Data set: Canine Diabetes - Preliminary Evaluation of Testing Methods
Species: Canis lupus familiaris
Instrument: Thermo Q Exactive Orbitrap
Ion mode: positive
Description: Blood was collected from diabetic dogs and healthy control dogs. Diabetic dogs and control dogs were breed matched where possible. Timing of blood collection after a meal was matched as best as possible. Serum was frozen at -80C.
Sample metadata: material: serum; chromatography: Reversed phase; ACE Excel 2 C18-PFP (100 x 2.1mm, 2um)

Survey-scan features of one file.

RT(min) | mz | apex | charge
15.63 | 840.637 | 1.3e5 | -
15.63 | 407.747 | 7.5e4 | -
15.66 | 371.100 | 2.9e5 | 1
15.66 | 559.130 | 2.0e5 | 1
15.66 | 519.138 | 1.8e5 | 1
15.66 | 223.063 | 9.2e4 | -
15.69 | 924.268 | 7.4e4 | -
15.72 | 92.006 | 1.1e5 | -
15.72 | 207.017 | 9.5e4 | -
15.73 | 433.763 | 1.9e5 | -
15.73 | 81.520 | 1.7e5 | -
15.73 | 423.263 | 9.8e4 | -
15.74 | 91.008 | 3.4e5 | -
15.74 | 329.247 | 1.6e5 | -
15.74 | 389.267 | 1.0e5 | -
15.74 | 235.205 | 9.2e4 | -
15.77 | 270.278 | 1.7e5 | -
15.78 | 81.045 | 3.5e5 | -
15.78 | 87.092 | 2.0e5 | -
15.78 | 757.555 | 2.0e5 | -
15.78 | 87.055 | 1.7e5 | -
15.78 | 84.055 | 7.7e4 | -
15.79 | 367.188 | 1.8e5 | -
15.79 | 150.077 | 8.3e4 | -
15.81 | 127.111 | 4.6e5 | -
15.81 | 422.290 | 4.3e5 | 1
15.81 | 427.244 | 3.4e5 | 1
15.81 | 405.263 | 2.9e5 | 1
15.81 | 149.023 | 1.1e5 | -
15.81 | 336.277 | 1.0e5 | -
15.81 | 109.101 | 8.1e4 | -
15.82 | 100.510 | 9.0e5 | -
15.82 | 434.764 | 9.3e4 | -
15.83 | 110.989 | 3.1e5 | -
15.83 | 101.509 | 1.4e5 | -
15.83 | 111.987 | 1.2e5 | -
15.87 | 81.520 | 1.5e5 | -
15.87 | 689.557 | 1.1e5 | -
15.89 | 400.341 | 4.5e5 | 1
15.89 | 89.008 | 4.2e5 | -
15.90 | 128.118 | 4.2e5 | -
15.90 | 92.006 | 1.2e5 | -
15.91 | 92.503 | 2.8e5 | -
15.91 | 112.086 | 1.8e5 | -
15.91 | 114.518 | 8.2e4 | -
15.92 | 109.076 | 3.7e5 | -
15.92 | 111.091 | 2.9e5 | -
15.92 | 128.082 | 2.1e5 | -
15.92 | 352.177 | 1.8e5 | -
15.92 | 115.086 | 1.1e5 | -
15.92 | 136.062 | 1.0e5 | -
15.92 | 131.081 | 9.2e4 | -
15.92 | 156.076 | 9.2e4 | -
15.94 | 760.583 | 6.6e5 | -
15.94 | 369.351 | 2.9e5 | -
15.95 | 91.008 | 3.4e5 | -
15.96 | 436.230 | 1.9e5 | -
15.96 | 112.047 | 7.3e4 | -
15.98 | 305.247 | 7.7e5 | 1
15.98 | 361.166 | 3.7e5 | 1
15.98 | 111.054 | 1.4e5 | -
15.98 | 370.354 | 9.6e4 | -
16.00 | 92.006 | 1.0e5 | -
16.00 | 111.142 | 9.9e4 | -
16.02 | 315.252 | 5.6e5 | 1
16.02 | 332.279 | 1.2e5 | -
16.02 | 110.896 | 7.3e4 | -
16.03 | 89.507 | 3.9e5 | -
16.03 | 140.082 | 3.5e5 | -
16.03 | 91.008 | 3.1e5 | -
16.03 | 337.234 | 1.5e5 | -
16.03 | 101.034 | 1.2e5 | -
16.03 | 256.299 | 1.1e5 | 1
16.03 | 746.607 | 1.0e5 | -
16.03 | 114.518 | 8.9e4 | -
16.04 | 259.205 | 1.3e5 | -
16.06 | 269.226 | 4.1e5 | 1
16.06 | 92.503 | 3.0e5 | -
16.07 | 99.055 | 5.3e5 | -
16.07 | 426.357 | 5.2e5 | 1
16.07 | 103.086 | 5.2e5 | -
16.07 | 126.102 | 3.2e5 | -
16.07 | 255.645 | 2.8e5 | 2
16.07 | 87.092 | 1.9e5 | -
16.07 | 331.283 | 1.8e5 | -
16.07 | 235.132 | 1.5e5 | -
16.07 | 123.079 | 1.4e5 | -
16.07 | 153.113 | 1.4e5 | -
16.07 | 108.068 | 1.3e5 | -
16.07 | 256.642 | 1.0e5 | -
16.07 | 99.092 | 8.7e4 | -
16.07 | 111.988 | 8.4e4 | -
16.07 | 107.060 | 7.7e4 | -
16.08 | 81.045 | 3.7e5 | -
16.08 | 174.090 | 8.2e4 | -
16.09 | 282.278 | 4.1e5 | 1
16.09 | 389.267 | 1.6e5 | -
16.09 | 429.261 | 1.2e5 | -
16.11 | 258.911 | 8.6e4 | -
16.12 | 81.520 | 1.6e5 | -
16.13 | 127.111 | 5.1e5 | -
16.13 | 427.244 | 1.5e5 | -
16.13 | 93.503 | 9.6e4 | -
16.14 | 256.915 | 1.9e5 | -
16.14 | 422.290 | 1.7e5 | -
16.16 | 142.097 | 1.1e5 | -
16.17 | 92.006 | 1.2e5 | -
16.17 | 111.054 | 1.2e5 | -
16.21 | 91.005 | 1.7e5 | -
16.21 | 407.345 | 1.1e5 | -
16.21 | 114.518 | 9.0e4 | -
16.21 | 121.015 | 8.1e4 | -
16.22 | 89.008 | 4.6e5 | -
16.22 | 91.008 | 3.8e5 | -
16.22 | 281.247 | 2.9e5 | 1
16.22 | 860.613 | 1.3e5 | 1
16.22 | 341.159 | 8.8e4 | -
16.23 | 832.582 | 5.0e5 | 1
16.23 | 111.051 | 3.3e5 | -
16.23 | 92.503 | 3.0e5 | -
16.23 | 780.550 | 2.5e5 | 1
16.23 | 834.594 | 2.3e5 | 1
16.23 | 804.550 | 1.2e5 | 1
16.23 | 263.236 | 1.0e5 | -
16.23 | 830.564 | 7.7e4 | 1
16.25 | 103.050 | 2.6e5 | -
16.26 | 858.598 | 9.7e4 | 1
16.27 | 282.278 | 1.2e5 | -
16.30 | 121.051 | 1.4e5 | -
16.30 | 165.091 | 1.1e5 | -
16.30 | 828.551 | 8.8e4 | -
16.31 | 70.991 | 2.2e5 | -
16.32 | 452.239 | 2.6e5 | 1
16.32 | 423.250 | 2.3e5 | 1
16.33 | 111.988 | 9.5e4 | -
16.35 | 110.991 | 2.3e5 | -
16.35 | 286.228 | 2.3e5 | 1
16.35 | 81.520 | 1.6e5 | -
16.37 | 89.507 | 3.5e5 | -
16.37 | 78.999 | 1.1e5 | -
16.40 | 81.520 | 1.7e5 | -
16.40 | 98.961 | 7.8e4 | -
16.40 | 422.290 | 7.7e4 | -
16.41 | 445.334 | 1.3e5 | 1
16.42 | 130.097 | 8.6e4 | -
16.42 | 405.263 | 8.1e4 | -
16.44 | 92.503 | 2.9e5 | -
16.44 | 506.360 | 8.6e4 | -
16.44 | 115.050 | 8.2e4 | -
16.45 | 91.008 | 3.4e5 | -
16.45 | 467.316 | 1.3e5 | -
16.45 | 160.983 | 1.3e5 | -
16.46 | 87.092 | 1.8e5 | -
16.48 | 81.520 | 1.6e5 | -
16.48 | 111.055 | 1.2e5 | -
16.48 | 93.503 | 8.9e4 | -
16.49 | 162.907 | 8.3e4 | -
16.50 | 678.469 | 1.2e5 | 1
16.52 | 92.006 | 1.2e5 | -
16.52 | 147.066 | 7.7e4 | -
16.53 | 91.008 | 3.2e5 | -
16.54 | 421.763 | 4.4e5 | -
16.56 | 174.090 | 9.2e4 | -
16.56 | 167.093 | 7.4e4 | -
16.59 | 398.339 | 7.6e4 | -
16.61 | 422.761 | 2.1e5 | 2
16.61 | 279.158 | 7.5e4 | -
16.62 | 285.644 | 2.1e5 | 2
16.62 | 413.264 | 1.8e5 | 1
16.62 | 93.503 | 9.4e4 | -
16.63 | 149.023 | 2.0e5 | -
16.63 | 434.767 | 9.3e4 | -
16.63 | 286.905 | 9.1e4 | -
16.65 | 90.504 | 4.3e5 | -
16.65 | 89.008 | 3.8e5 | -
16.65 | 81.520 | 1.6e5 | -
16.67 | 92.006 | 1.2e5 | -
16.67 | 114.518 | 8.6e4 | -
16.68 | 628.193 | 8.3e5 | 1
16.68 | 633.148 | 1.3e5 | -
16.68 | 223.063 | 8.9e4 | -
16.73 | 92.503 | 3.0e5 | -
16.73 | 119.025 | 1.5e5 | -
16.74 | 85.076 | 3.0e5 | -
16.75 | 358.367 | 4.3e5 | 1
16.75 | 91.502 | 1.7e5 | -
16.75 | 111.987 | 1.2e5 | -
16.76 | 89.507 | 4.1e5 | -
16.76 | 89.008 | 3.7e5 | -
16.76 | 228.195 | 3.7e5 | 1
16.76 | 226.179 | 1.5e5 | -
16.76 | 141.528 | 1.4e5 | -
16.78 | 112.051 | 1.3e5 | -
16.78 | 131.575 | 7.3e4 | -
16.79 | 114.518 | 8.7e4 | -
16.79 | 193.503 | 7.8e4 | -
16.80 | 123.091 | 4.5e5 | -
16.80 | 108.081 | 3.2e5 | 1
16.80 | 94.065 | 2.4e5 | -
16.80 | 119.060 | 2.1e5 | -
16.80 | 72.081 | 1.6e5 | -
16.80 | 160.087 | 1.0e5 | -
16.80 | 150.077 | 1.0e5 | -
16.80 | 84.081 | 1.0e5 | -
16.80 | 114.091 | 9.4e4 | -
16.80 | 84.055 | 8.9e4 | -
16.80 | 153.113 | 7.7e4 | -
16.82 | 806.567 | 6.5e5 | 1
16.82 | 125.082 | 6.2e5 | -
16.82 | 789.614 | 3.4e5 | -
16.82 | 140.995 | 3.0e5 | -
16.82 | 141.983 | 2.8e5 | -
16.82 | 135.066 | 2.3e5 | -
16.82 | 133.075 | 1.8e5 | -
16.82 | 177.113 | 1.5e5 | -
16.82 | 139.097 | 1.3e5 | -
16.82 | 230.004 | 1.2e5 | -
16.82 | 92.006 | 1.1e5 | -
16.82 | 94.040 | 1.1e5 | -
16.82 | 353.218 | 1.1e5 | -
16.82 | 161.082 | 9.6e4 | -
16.82 | 797.626 | 9.3e4 | -
16.82 | 125.107 | 8.9e4 | -
16.82 | 152.118 | 7.8e4 | -
16.83 | 422.264 | 2.2e5 | -
16.83 | 721.577 | 1.5e5 | -
16.84 | 908.506 | 9.1e4 | -
16.84 | 700.600 | 7.2e4 | -
16.86 | 70.991 | 1.9e5 | -
16.86 | 190.978 | 1.1e5 | -
16.86 | 420.763 | 8.9e4 | -
16.86 | 74.096 | 8.2e4 | -
16.87 | 111.051 | 3.1e5 | -
16.87 | 131.572 | 1.1e5 | -
16.87 | 284.331 | 9.3e4 | -
16.87 | 212.118 | 8.7e4 | -
16.88 | 103.955 | 1.9e5 | -
16.88 | 142.991 | 1.2e5 | -
16.88 | 130.035 | 9.2e4 | -
16.88 | 105.953 | 8.3e4 | -
16.89 | 134.529 | 4.0e5 | -
16.89 | 110.990 | 3.1e5 | -
16.89 | 92.503 | 2.8e5 | -
16.89 | 109.022 | 2.7e5 | -
16.89 | 814.621 | 1.9e5 | -
16.89 | 744.549 | 1.3e5 | -
16.89 | 92.006 | 1.1e5 | -
16.89 | 116.524 | 1.0e5 | -
16.89 | 83.040 | 8.5e4 | -
16.89 | 102.128 | 7.4e4 | -
16.91 | 165.113 | 5.1e5 | 1
16.91 | 118.028 | 2.9e5 | -
16.91 | 143.958 | 2.9e5 | -
16.91 | 215.983 | 2.1e5 | -
16.91 | 152.046 | 1.7e5 | -
16.91 | 104.107 | 1.7e5 | -
16.91 | 134.032 | 1.6e5 | -
16.91 | 330.203 | 1.1e5 | 1
16.91 | 698.606 | 9.3e4 | -
16.92 | 784.581 | 3.2e5 | 1
16.92 | 81.045 | 3.1e5 | -
16.92 | 181.014 | 2.8e5 | -
16.92 | 90.977 | 1.8e5 | -
16.92 | 102.066 | 1.6e5 | -
16.92 | 137.107 | 1.6e5 | -
16.92 | 102.091 | 1.2e5 | -
16.92 | 183.010 | 1.1e5 | -
16.92 | 325.936 | 1.1e5 | 1
16.92 | 814.688 | 1.0e5 | 1
16.92 | 130.533 | 9.8e4 | -
16.92 | 153.044 | 7.4e4 | -
16.93 | 228.007 | 8.1e5 | -
16.93 | 188.978 | 3.3e5 | -
16.93 | 122.096 | 2.6e5 | -
16.93 | 111.066 | 2.6e5 | -
16.93 | 182.022 | 2.0e5 | -
16.93 | 699.596 | 1.5e5 | -
16.93 | 230.139 | 1.4e5 | -
16.93 | 174.956 | 1.4e5 | -
16.93 | 162.102 | 1.2e5 | -
16.93 | 147.983 | 1.2e5 | -
16.93 | 704.567 | 1.1e5 | 1
16.93 | 145.954 | 1.1e5 | -
16.93 | 147.091 | 1.1e5 | -
16.93 | 800.613 | 9.3e4 | -
16.93 | 790.619 | 9.2e4 | -
16.93 | 367.335 | 7.9e4 | -
16.93 | 100.076 | 7.9e4 | -
16.93 | 289.177 | 7.7e4 | -
16.95 | 139.988 | 7.7e5 | -
16.95 | 81.520 | 1.9e5 | -
16.95 | 217.979 | 1.3e5 | -
16.96 | 813.616 | 5.8e5 | -
16.96 | 140.068 | 4.9e5 | -
16.96 | 429.372 | 1.8e5 | -
16.96 | 71.060 | 1.4e5 | -
16.96 | 244.190 | 1.3e5 | -
16.96 | 206.139 | 1.2e5 | -
16.96 | 138.541 | 1.1e5 | -
16.96 | 144.113 | 9.3e4 | -
16.96 | 442.406 | 9.1e4 | 1
16.96 | 778.535 | 8.7e4 | 1
16.96 | 225.134 | 8.6e4 | -
16.96 | 774.599 | 8.2e4 | -
16.97 | 102.074 | 4.1e5 | -
16.97 | 226.179 | 1.1e5 | -
16.97 | 111.142 | 8.9e4 | -
16.97 | 229.010 | 8.2e4 | -
16.97 | 805.555 | 7.9e4 | -
16.97 | 822.635 | 7.8e4 | 1
16.98 | 110.988 | 2.3e5 | -
16.98 | 111.055 | 1.5e5 | -
16.98 | 131.492 | 8.9e4 | -
17.00 | 136.062 | 1.0e5 | -
17.01 | 175.098 | 2.5e5 | -
17.01 | 119.081 | 1.8e5 | -
17.01 | 127.086 | 1.2e5 | -
17.02 | 100.039 | 9.6e5 | 1
17.02 | 123.055 | 9.5e5 | -
17.02 | 152.082 | 4.8e5 | -
17.02 | 138.102 | 3.7e5 | -
17.02 | 200.092 | 3.5e5 | -
17.02 | 154.097 | 3.5e5 | -
17.02 | 162.090 | 2.9e5 | -
17.02 | 159.066 | 2.5e5 | -
17.02 | 181.108 | 2.5e5 | -
17.02 | 139.074 | 2.1e5 | -
17.02 | 147.066 | 2.0e5 | -
17.02 | 188.093 | 1.4e5 | -
17.02 | 112.087 | 1.4e5 | -
17.02 | 83.080 | 1.3e5 | -
17.02 | 150.102 | 1.3e5 | -
17.02 | 141.079 | 1.3e5 | -
17.02 | 146.071 | 1.1e5 | -
17.02 | 164.081 | 9.3e4 | -
17.02 | 75.055 | 8.9e4 | -
17.02 | 76.039 | 8.4e4 | -
17.04 | 97.076 | 7.5e5 | 1
17.04 | 100.063 | 6.2e5 | -
17.04 | 165.089 | 5.9e5 | -
17.04 | 84.044 | 3.6e5 | -
17.04 | 215.116 | 3.5e5 | -
17.04 | 194.116 | 3.0e5 | -
17.04 | 191.092 | 2.8e5 | -
17.04 | 109.040 | 2.6e5 | -
17.04 | 80.049 | 1.9e5 | -
17.04 | 150.090 | 1.8e5 | -
17.04 | 161.094 | 1.6e5 | -
17.04 | 141.066 | 1.5e5 | -
17.04 | 129.065 | 1.4e5 | -
17.04 | 173.082 | 1.4e5 | -
17.04 | 72.068 | 1.0e5 | -
17.04 | 233.126 | 9.3e4 | -
17.05 | 206.116 | 6.9e5 | 1
17.05 | 109.063 | 4.0e5 | -
17.05 | 136.050 | 3.5e5 | -
17.05 | 166.085 | 2.6e5 | -
17.05 | 79.042 | 1.3e5 | -
17.05 | 164.106 | 9.1e4 | -
17.05 | 199.085 | 8.5e4 | -
17.06 | 229.131 | 5.2e5 | 1
17.06 | 189.113 | 3.2e5 | 1
17.06 | 100.052 | 1.5e5 | -
17.06 | 97.063 | 1.4e5 | -
17.06 | 122.084 | 1.1e5 | -
17.06 | 154.086 | 9.0e4 | -
17.07 | 111.055 | 7.5e5 | -
17.07 | 220.119 | 7.4e5 | 1
17.07 | 137.082 | 5.7e5 | -
17.07 | 243.134 | 5.4e5 | 1
17.07 | 188.105 | 5.3e5 | -
17.07 | 115.050 | 2.3e5 | -
17.07 | 177.102 | 2.1e5 | -
17.07 | 137.094 | 1.9e5 | -
17.07 | 225.097 | 1.7e5 | -
17.07 | 180.089 | 1.6e5 | -
17.07 | 175.086 | 1.2e5 | -
17.07 | 248.113 | 1.2e5 | -
17.07 | 85.052 | 8.5e4 | -
17.07 | 85.076 | 8.3e4 | -
17.08 | 106.040 | 1.0e5 | -
17.08 | 134.060 | 8.6e4 | -
17.09 | 109.101 | 9.2e4 | -
17.11 | 113.066 | 3.1e5 | -
17.11 | 106.052 | 1.4e5 | -
17.11 | 168.089 | 9.6e4 | -
17.12 | 190.108 | 4.9e5 | 1
17.12 | 124.076 | 3.7e5 | -
17.12 | 166.061 | 2.2e5 | -
17.12 | 148.074 | 1.8e5 | -
17.12 | 166.108 | 1.5e5 | -
17.12 | 81.026 | 1.2e5 | -
17.12 | 108.040 | 1.1e5 | -
17.12 | 127.111 | 8.4e4 | -
17.13 | 207.087 | 1.0e5 | -
17.13 | 85.065 | 8.3e4 | -
17.13 | 95.085 | 7.5e4 | -
17.15 | 150.079 | 4.0e5 | 1
17.15 | 122.059 | 3.7e5 | -
17.15 | 150.066 | 2.2e5 | -
17.15 | 97.040 | 1.9e5 | -
17.15 | 123.115 | 1.5e5 | -
17.15 | 178.108 | 7.3e4 | -
17.17 | 162.079 | 3.5e5 | -
17.17 | 136.076 | 3.4e5 | -
17.18 | 153.077 | 8.3e4 | -
17.18 | 95.050 | 7.5e4 | -
17.34 | 86.024 | 1.7e5 | -
17.36 | 91.029 | 1.6e5 | -
